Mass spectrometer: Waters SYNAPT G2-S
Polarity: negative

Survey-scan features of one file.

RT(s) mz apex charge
488 323.1525 1.5e3 -
488 453.1574 1.5e3 -
488 1052.5566 1.4e3 -
488 163.1125 1.4e3 -
488 219.1017 1.4e3 -
488 489.0988 1.3e3 -
488 649.2486 1.3e3 -
488 496.0468 1.2e3 -
488 67.0543 1.2e3 -
489 433.1329 4.4e4 1
489 416.1302 2.2e4 1
489 312.1722 1.3e4 -
489 379.2499 1.0e4 1
489 713.4665 7.7e3 -
489 361.2394 6.0e3 -
489 769.3506 5.5e3 -
489 343.2287 5.4e3 -
489 313.1685 5.0e3 -
489 452.1070 4.4e3 1
489 415.1226 4.2e3 -
489 391.1664 3.8e3 1
489 735.4491 3.4e3 1
489 431.1371 3.1e3 -
489 1094.5499 2.7e3 -
489 820.2654 2.2e3 -
489 1063.6158 2.2e3 -
489 681.3804 2.1e3 -
489 1025.6029 2.1e3 1
489 473.1571 1.6e3 -
489 443.1183 1.5e3 -
489 389.1411 1.5e3 -
489 639.4316 1.5e3 -
489 1098.5184 1.4e3 -
489 469.0718 1.3e3 -
490 417.1656 1.0e4 -
490 402.1982 8.8e3 -
490 458.0733 7.2e3 1
490 751.3758 4.9e3 -
490 388.1360 3.0e3 -
490 307.1585 3.0e3 -
490 759.3172 2.8e3 -
490 432.1388 2.7e3 -
490 757.3942 2.6e3 -
490 389.1282 2.6e3 -
490 481.1402 2.5e3 1
490 437.1288 2.2e3 -
490 821.2685 2.1e3 1
490 472.1202 1.9e3 -
490 385.2222 1.8e3 -
490 361.0382 1.8e3 -
490 767.3840 1.7e3 -
490 737.3519 1.7e3 -
490 464.1704 1.6e3 -
490 773.3679 1.5e3 -
490 391.1432 1.4e3 -
490 462.1357 1.4e3 -
490 428.1301 1.3e3 -
491 478.1308 2.8e4 1
491 449.1777 7.9e3 1
491 423.1776 3.5e3 1
491 788.3274 2.6e3 -
491 475.1369 2.2e3 -
492 683.4196 6.0e3 1
492 329.1762 2.5e3 -
492 528.1143 1.6e3 -
492 546.1209 1.4e3 -
492 470.0993 1.4e3 -
492 329.2336 1.3e3 -
493 349.2029 8.1e4 1
493 331.1924 1.5e4 1
493 736.3349 6.3e3 1
493 432.1264 3.7e3 -
493 449.1285 3.5e3 -
493 450.1350 3.0e3 -
493 327.1798 2.5e3 -
493 287.2023 1.9e3 -
493 249.1137 1.8e3 -
493 752.3656 1.5e3 -
494 451.1438 8.9e3 1
494 417.1908 4.6e3 -
494 411.2403 4.3e3 1
494 701.4316 3.4e3 1
494 494.1265 3.1e3 1
494 510.1577 2.9e3 1
494 420.2099 2.5e3 -
494 435.1782 2.3e3 -
494 754.3425 2.2e3 1
494 241.1448 2.1e3 -
494 481.1771 1.3e3 -
494 476.0823 1.3e3 -
494 387.1587 1.2e3 -
495 496.1419 6.5e3 1
496 571.2935 4.2e3 1
496 681.3900 2.6e3 -
496 467.1892 1.9e3 -
496 145.9301 1.3e3 -
497 453.1452 2.8e3 -
498 558.3075 6.7e3 1
498 476.1394 1.8e3 -
498 447.2396 1.7e3 -
498 766.3785 1.2e3 -
499 379.2499 6.5e3 1
499 468.1026 2.6e3 1
499 469.1840 1.9e3 1
500 207.1027 7.4e4 1
500 163.1127 4.8e3 -
500 109.0652 4.6e3 -
500 291.0550 2.0e3 -
500 601.3257 1.8e3 1
501 315.2535 3.0e3 -
502 503.2665 1.6e3 -
502 472.1772 1.4e3 -
503 190.9280 1.3e3 -
504 419.2064 9.9e3 -
504 343.2140 2.5e3 -
504 180.9730 1.9e3 -
504 417.2290 1.9e3 -
504 146.9381 1.7e3 -
504 492.1459 1.3e3 -
505 206.9725 4.1e3 -
505 381.1749 1.9e3 -
505 281.2489 1.8e3 -
505 178.9777 1.4e3 -
506 347.1869 4.3e3 -
506 146.9606 1.5e3 -
506 395.2528 1.4e3 -
506 410.1775 1.2e3 -
508 235.9261 4.7e3 1
510 425.2562 1.0e4 1
510 379.2503 4.9e3 1
510 524.1741 4.4e3 1
510 174.9557 4.1e3 -
511 558.1215 3.4e3 1
511 479.1762 1.7e3 1
511 313.1763 1.6e3 -
511 287.2230 1.4e3 -
513 194.0822 4.6e4 1
513 415.3191 6.3e3 1
513 179.1074 2.0e3 -
513 223.1010 1.8e3 -
513 715.4086 1.5e3 -
513 313.2387 1.4e3 1
514 313.1658 3.2e3 -
515 266.1515 5.3e3 -
515 516.3569 5.3e3 -
516 267.1438 1.9e3 -
517 311.2235 1.5e3 -
517 411.0951 1.2e3 -
518 265.1482 3.5e4 -
519 341.1968 2.6e3 -
519 701.4305 2.3e3 -
520 322.2100 1.5e3 -
521 585.3306 1.2e3 -
522 345.1717 8.6e3 -
522 379.1574 1.6e3 -
524 361.2390 1.6e3 -
527 299.1501 2.3e3 -
527 713.3951 1.4e3 1
528 699.4147 3.9e3 1
528 322.2135 1.8e3 -
528 346.1746 1.7e3 -
528 285.2070 1.5e3 -
529 335.2234 1.3e4 1
529 315.2546 5.9e3 1
530 777.4298 1.6e3 1
531 297.1535 3.7e4 -
532 450.2620 1.7e3 -
533 458.0013 2.4e3 -
533 459.0036 1.2e3 -
533 313.0792 1.2e3 -
534 321.2087 1.0e4 1
534 396.0026 1.4e3 -
535 298.1568 7.1e3 -
535 309.1748 2.8e3 -
537 315.2544 8.0e3 1
537 681.4046 4.6e3 1
537 309.2071 1.8e3 1
537 697.3988 1.7e3 -
537 579.2981 1.4e3 -
537 365.1415 1.3e3 -
538 683.4200 6.3e3 1
538 371.2445 2.4e3 -
538 753.4291 1.2e3 -
539 351.1855 1.8e3 -
539 395.2559 1.7e3 1
540 667.4250 2.8e3 1
540 753.4221 2.5e3 1
540 323.2225 2.3e3 -
540 784.3560 1.4e3 -
540 739.3551 1.3e3 1
541 685.4363 5.4e4 1
541 785.3634 3.7e3 1
541 397.2279 2.2e3 1
541 309.1535 1.3e3 -
542 707.4179 3.8e3 1
542 271.2281 3.1e3 -
543 277.1451 3.0e3 -
543 299.1479 1.7e3 -
544 381.2332 3.4e3 -
545 308.1984 1.6e3 -
